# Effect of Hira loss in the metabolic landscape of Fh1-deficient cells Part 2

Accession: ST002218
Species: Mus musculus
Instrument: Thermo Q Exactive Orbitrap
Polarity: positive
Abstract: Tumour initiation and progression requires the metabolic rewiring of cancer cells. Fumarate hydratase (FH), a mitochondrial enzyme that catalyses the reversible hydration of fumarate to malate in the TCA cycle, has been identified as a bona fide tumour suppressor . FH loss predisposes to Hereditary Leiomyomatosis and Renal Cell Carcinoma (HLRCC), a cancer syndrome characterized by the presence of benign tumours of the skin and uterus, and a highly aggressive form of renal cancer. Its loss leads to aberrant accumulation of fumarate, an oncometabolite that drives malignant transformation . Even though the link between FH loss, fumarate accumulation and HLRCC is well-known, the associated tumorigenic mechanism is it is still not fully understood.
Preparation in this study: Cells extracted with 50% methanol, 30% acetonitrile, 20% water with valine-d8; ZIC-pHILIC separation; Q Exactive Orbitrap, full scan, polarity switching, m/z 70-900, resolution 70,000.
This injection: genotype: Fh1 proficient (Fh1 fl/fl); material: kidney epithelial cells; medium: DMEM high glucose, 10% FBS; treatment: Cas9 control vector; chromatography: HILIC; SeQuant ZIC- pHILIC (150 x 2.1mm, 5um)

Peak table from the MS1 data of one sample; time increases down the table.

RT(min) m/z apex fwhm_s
12.80 207.998 5.8e5 6
12.80 257.149 2.6e5 328
12.80 710.364 2.0e5 25
12.80 500.023 1.9e5 15
12.80 774.053 1.8e5 5
12.80 830.779 1.7e5 18
12.80 221.138 1.6e5 87
12.82 303.047 2.0e5 15
12.82 397.165 1.5e5 15
12.84 823.427 2.8e5 40
12.84 88.039 2.1e5 7
12.84 827.922 1.7e5 18
12.86 327.596 9.0e5 9
12.86 134.045 6.2e5 7
12.86 177.050 4.7e5 9
12.86 831.113 4.3e5 24
12.86 621.318 3.6e5 23
12.86 212.063 3.6e5 24
12.86 693.012 3.3e5 6
12.86 449.077 1.9e5 6
12.86 714.890 1.3e5 11
12.86 251.175 1.2e5 48
12.88 206.152 4.6e5 14
12.88 364.065 2.7e5 14
12.90 213.094 6.5e5 57
12.90 605.979 3.5e5 21
12.90 538.083 2.8e5 10
12.90 621.568 2.5e5 21
12.90 347.149 2.0e5 19
12.90 828.422 1.4e5 35
12.90 654.184 1.3e5 5
12.93 570.999 1.1e6 18
12.93 529.970 8.3e5 13
12.93 525.029 6.9e5 14
12.93 383.217 3.5e5 314
12.93 184.082 1.6e5 52
12.93 184.066 1.3e5 28
12.95 710.077 5.2e5 18
12.95 400.244 5.1e5 317
12.95 709.791 4.1e5 24
12.95 627.947 3.7e5 26
12.95 621.443 3.1e5 21
12.95 546.998 1.8e5 14
12.95 86.096 1.7e5 23
12.97 212.012 2.3e5 8
12.97 824.262 1.6e5 11
12.99 98.984 8.4e5 13
12.99 768.032 5.5e5 7
12.99 719.090 2.8e5 25
12.99 207.005 2.6e5 7
12.99 212.124 2.3e5 33
12.99 394.189 1.4e5 31
13.01 261.037 7.9e5 9
13.01 225.016 7.2e5 7
13.01 243.026 6.7e5 9
13.01 127.039 5.8e5 9
13.01 278.063 5.7e5 9
13.01 790.011 2.7e5 7
13.01 212.178 2.6e5 25
13.01 212.072 1.7e5 13
13.01 521.067 1.5e5 5
13.03 442.147 5.8e5 9
13.03 725.925 4.0e5 31
13.03 283.019 3.8e5 10
13.03 710.221 3.6e5 30
13.03 375.114 2.4e5 9
13.03 828.088 2.1e5 23
13.03 372.545 1.8e5 5
13.03 374.155 1.7e5 6
13.03 458.181 1.2e5 19
13.05 744.082 4.6e5 11
13.05 277.103 3.3e5 8
13.05 151.096 2.1e5 382
13.05 130.159 1.4e5 187
13.07 88.076 5.1e5 6
13.07 709.934 3.8e5 28
13.07 831.447 1.5e5 15
13.07 519.178 1.2e5 47
13.09 258.110 1.2e6 8
13.09 175.144 5.9e5 11
13.09 212.127 3.2e5 35
13.09 212.059 2.0e5 20
13.09 172.060 1.4e5 9
13.11 305.098 5.2e5 8
13.13 529.986 1.3e6 31
13.13 98.984 6.6e5 11
13.13 360.140 1.3e5 6
13.16 659.826 1.4e5 9
13.16 208.170 1.2e5 124
13.22 401.247 1.4e5 166
13.24 404.025 1.1e6 16
13.24 340.081 1.6e5 8
13.26 426.007 1.9e5 20
13.28 148.060 7.7e5 5
13.28 212.059 1.5e5 35
13.28 857.570 1.2e5 16
13.30 291.082 1.7e5 8
13.32 212.012 1.5e5 23
13.34 307.083 1.0e6 9
13.34 188.115 8.0e5 8
13.34 375.223 6.6e5 9
13.34 315.158 4.5e5 33
13.34 212.112 1.3e5 5
13.37 635.141 4.7e5 10
13.37 164.128 2.5e5 14
13.37 329.159 1.3e5 324
13.39 746.098 8.5e5 10
13.39 444.031 2.5e5 9
13.39 831.364 1.4e5 5
13.39 779.243 1.3e5 20
13.41 258.110 1.3e6 5
13.41 132.077 1.1e6 5
13.41 277.103 7.2e5 8
13.41 714.475 4.8e5 27
13.41 590.089 2.4e5 9
13.41 744.496 2.2e5 15
13.41 259.092 1.5e5 6
13.41 819.047 1.3e5 10
13.45 715.059 2.6e5 9
13.45 142.948 2.6e5 25
13.45 212.063 2.2e5 25
13.47 714.558 8.5e5 32
13.47 714.726 7.8e5 38
13.47 857.167 2.4e5 10
13.47 744.770 2.0e5 44
13.47 744.861 2.0e5 25
13.49 779.791 3.9e5 13
13.49 364.203 3.5e5 11
13.49 212.129 1.6e5 10
13.49 474.175 1.6e5 6
13.51 245.077 8.8e5 9
13.51 285.069 3.8e5 9
13.51 467.997 2.6e5 13
13.51 779.882 2.5e5 15
13.51 659.825 2.3e5 28
13.51 709.647 2.2e5 6
13.51 819.246 1.5e5 14
13.51 744.952 1.4e5 35
13.51 192.123 1.2e5 18
13.51 617.696 1.1e5 11
13.54 98.984 6.5e5 9
13.54 714.391 2.4e5 15
13.54 212.112 1.8e5 13
13.54 212.179 1.7e5 45
13.54 235.154 1.5e5 357
13.54 208.982 1.4e5 14
13.54 823.593 1.4e5 9
13.56 249.071 1.0e6 8
13.56 271.053 2.3e5 8
13.56 659.747 1.9e5 40
13.56 187.000 1.6e5 11
13.56 262.888 1.6e5 9
13.56 133.028 1.5e5 5
13.58 142.939 3.8e5 10
13.58 137.983 1.8e5 6
13.58 649.933 1.4e5 13
13.60 779.700 3.9e5 38
13.60 183.965 1.2e5 8
13.62 160.076 2.0e5 33
13.62 745.043 1.3e5 15
13.64 659.901 2.2e5 24
13.64 857.269 1.4e5 19
13.66 621.443 2.3e5 5
13.66 190.050 1.2e5 64
13.68 98.984 7.1e5 8
13.68 779.609 5.0e5 34
13.68 779.427 3.9e5 30
13.68 313.175 2.3e5 323
13.68 779.974 2.3e5 24
13.68 214.647 1.8e5 14
13.68 819.047 1.6e5 16
13.68 599.979 1.4e5 19
13.70 715.143 1.8e5 23
13.72 506.959 1.2e6 21
13.72 744.588 2.9e5 5
13.72 744.678 2.4e5 13
13.72 659.593 1.9e5 27
13.72 212.009 1.6e5 14
13.72 661.514 1.3e5 10
13.72 618.448 1.2e5 14
13.75 779.518 5.5e5 10
13.75 288.253 4.0e5 202
13.77 132.077 1.3e6 5
13.77 258.110 1.1e6 5
13.77 714.809 9.1e5 28
13.77 714.642 8.4e5 26
13.77 547.971 3.0e5 18
13.77 523.971 2.2e5 21
13.77 702.898 2.0e5 20
13.77 710.364 1.3e5 11
13.77 857.568 1.3e5 19
13.77 310.008 1.2e5 9
13.79 528.940 3.1e5 24
13.81 714.893 7.3e5 15
13.81 714.976 4.6e5 20
13.81 185.128 4.1e5 15
13.81 779.335 3.1e5 9
13.81 857.369 1.8e5 37
13.81 857.469 1.6e5 26
13.81 361.222 1.5e5 323
